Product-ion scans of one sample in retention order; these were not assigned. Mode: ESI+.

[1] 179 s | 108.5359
ProductMz | 87.0049 | 89.5094 | 96.0069 | 97.5115 | 98.5129 | 104.7569
Rel. Int. | 52 | 32 | 34 | 41 | 100 | 12

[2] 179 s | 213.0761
ProductMz | 121.0288 | 122.0317 | 125.9833 | 139.0350 | 143.9965 | 167.0166 | 195.0604 | 195.1215 | 196.1169
Rel. Int. | 100 | 17 | 15 | 17 | 9 | 9 | 19 | 16 | 14

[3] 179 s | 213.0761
ProductMz | 84.9642 | 87.0457 | 121.0288 | 133.1056 | 135.0808 | 139.0560 | 143.9988 | 176.9327 | 196.1196 | 208.0099
Rel. Int. | 24 | 19 | 100 | 31 | 22 | 22 | 22 | 30 | 22 | 25

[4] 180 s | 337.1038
ProductMz | 151.0964 | 171.0979 | 203.0027 | 233.0740 | 253.1402 | 255.0161 | 275.1516 | 297.0312 | 319.2806 | 337.1037
Rel. Int. | 57 | 48 | 41 | 42 | 42 | 56 | 52 | 84 | 81 | 100

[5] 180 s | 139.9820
ProductMz | 121.0279 | 121.9701 | 139.9832
Rel. Int. | 12 | 32 | 100

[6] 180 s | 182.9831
ProductMz | 97.9656 | 113.9663 | 125.9921 | 140.0542 | 141.9616 | 159.9703 | 160.0711 | 160.9729 | 165.0977 | 177.9762
Rel. Int. | 32 | 41 | 34 | 46 | 100 | 38 | 30 | 40 | 35 | 29

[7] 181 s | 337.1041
ProductMz | 89.0586 | 133.0850 | 235.0450 | 249.0460 | 255.1243 | 275.0529 | 292.1589 | 315.1328 | 335.2822 | 337.1065
Rel. Int. | 17 | 19 | 19 | 18 | 25 | 16 | 23 | 33 | 26 | 100

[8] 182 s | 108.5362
ProductMz | 97.5133 | 98.5101
Rel. Int. | 67 | 100

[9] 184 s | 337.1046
ProductMz | 102.0521 | 134.0362 | 184.1637 | 194.9855 | 207.8009 | 208.9632 | 224.9993 | 255.1021 | 319.2826 | 337.1036
Rel. Int. | 22 | 21 | 35 | 30 | 30 | 23 | 29 | 40 | 25 | 100

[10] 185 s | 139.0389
ProductMz | 97.9902 | 109.0610 | 114.9666 | 115.0455 | 116.9640 | 118.0155 | 121.0293
Rel. Int. | 60 | 50 | 38 | 50 | 50 | 60 | 100

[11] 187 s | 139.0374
ProductMz | 80.9447 | 101.9757 | 116.9618 | 120.0151 | 120.9781 | 121.0291 | 122.0312 | 128.0219 | 139.0371
Rel. Int. | 35 | 52 | 46 | 31 | 52 | 100 | 32 | 53 | 83

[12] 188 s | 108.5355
ProductMz | 87.0123 | 89.5037 | 89.6147 | 97.5126 | 98.5119
Rel. Int. | 21 | 14 | 5 | 32 | 100

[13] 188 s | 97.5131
ProductMz | 97.0087 | 97.0264
Rel. Int. | 89 | 100

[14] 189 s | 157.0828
ProductMz | 86.0211 | 102.5084 | 123.5362 | 137.0519 | 157.0848
Rel. Int. | 42 | 30 | 38 | 39 | 100

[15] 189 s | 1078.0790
ProductMz | 129.0475 | 154.0768 | 157.0827 | 158.0795 | 158.0960 | 312.9380 | 340.0237 | 734.0009 | 764.4669 | 961.9363
Rel. Int. | 19 | 19 | 100 | 19 | 17 | 11 | 18 | 13 | 12 | 15

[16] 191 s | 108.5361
ProductMz | 87.0012 | 88.5583 | 89.5049 | 96.0108 | 98.5128 | 98.5421
Rel. Int. | 37 | 30 | 78 | 32 | 100 | 19

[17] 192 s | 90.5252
ProductMz | 88.0232 | 88.4424
Rel. Int. | 100 | 15

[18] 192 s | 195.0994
ProductMz | 107.0503 | 151.0956 | 164.0267 | 176.9725 | 178.1620 | 195.1007
Rel. Int. | 9 | 21 | 18 | 8 | 23 | 100

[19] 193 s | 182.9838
ProductMz | 82.9369 | 97.9685 | 98.9728 | 125.0300 | 143.9965 | 155.0481 | 156.1367 | 159.0065 | 159.9683 | 160.0209
Rel. Int. | 42 | 35 | 31 | 38 | 34 | 44 | 38 | 28 | 100 | 28

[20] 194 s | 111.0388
ProductMz | 97.0342 | 99.0104 | 100.0298 | 102.0320 | 107.1367
Rel. Int. | 97 | 32 | 100 | 63 | 10

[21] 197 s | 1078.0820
ProductMz | 154.0964 | 155.1024 | 157.0834 | 446.1493 | 466.8763 | 665.7289 | 881.9432 | 929.6614 | 938.7820 | 1017.6385
Rel. Int. | 20 | 22 | 100 | 24 | 24 | 27 | 19 | 34 | 24 | 25

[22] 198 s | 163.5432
ProductMz | 80.0546 | 80.1115 | 89.0584 | 131.0287 | 132.9152 | 141.9781 | 146.0393 | 147.0441 | 148.0440 | 153.0370
Rel. Int. | 32 | 6 | 46 | 93 | 33 | 18 | 54 | 100 | 41 | 58

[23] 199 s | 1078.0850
ProductMz | 154.0962 | 157.0842 | 158.0797 | 159.0615 | 525.6408 | 714.4886 | 826.1703 | 827.5537 | 881.8190 | 921.9969
Rel. Int. | 9 | 100 | 11 | 11 | 11 | 9 | 12 | 13 | 12 | 9

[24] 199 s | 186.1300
ProductMz | 95.0857 | 125.9876 | 127.0946 | 129.0316 | 143.0698 | 143.9939 | 145.1030 | 163.1162 | 173.0798 | 181.1327
Rel. Int. | 73 | 50 | 100 | 31 | 53 | 48 | 36 | 69 | 66 | 43

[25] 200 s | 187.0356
ProductMz | 94.0687 | 99.0597 | 101.0942 | 127.0901 | 139.9811 | 147.0420 | 163.1136 | 181.1327
Rel. Int. | 21 | 17 | 19 | 28 | 28 | 40 | 100 | 29

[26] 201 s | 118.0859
ProductMz | 111.1805 | 118.0864
Rel. Int. | 16 | 100

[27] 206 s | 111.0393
ProductMz | 86.9994 | 87.2276 | 87.2499 | 90.5223 | 97.0265 | 98.5126 | 98.6428 | 99.0124 | 100.5096
Rel. Int. | 39 | 20 | 59 | 38 | 46 | 100 | 9 | 34 | 53

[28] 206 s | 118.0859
ProductMz | 99.0441 | 118.0855
Rel. Int. | 18 | 100

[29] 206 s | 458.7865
ProductMz | 131.0745 | 155.0655 | 175.0999 | 177.1171 | 199.1270 | 222.1427 | 314.9319 | 335.1404 | 339.8260 | 450.7894
Rel. Int. | 51 | 41 | 57 | 100 | 63 | 63 | 43 | 46 | 43 | 52

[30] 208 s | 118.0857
ProductMz | 99.9444 | 118.0869
Rel. Int. | 24 | 100

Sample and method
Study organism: Homo sapiens
Acquired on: maXis
Preparation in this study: Products extracted in 50:50 ethanol/water, dried, resuspended with internal standards (fluconazole, amitriptyline); UPLC C18 column, maXis Q-TOF, positive ESI, data-dependent MS/MS, m/z 80-2000.
Run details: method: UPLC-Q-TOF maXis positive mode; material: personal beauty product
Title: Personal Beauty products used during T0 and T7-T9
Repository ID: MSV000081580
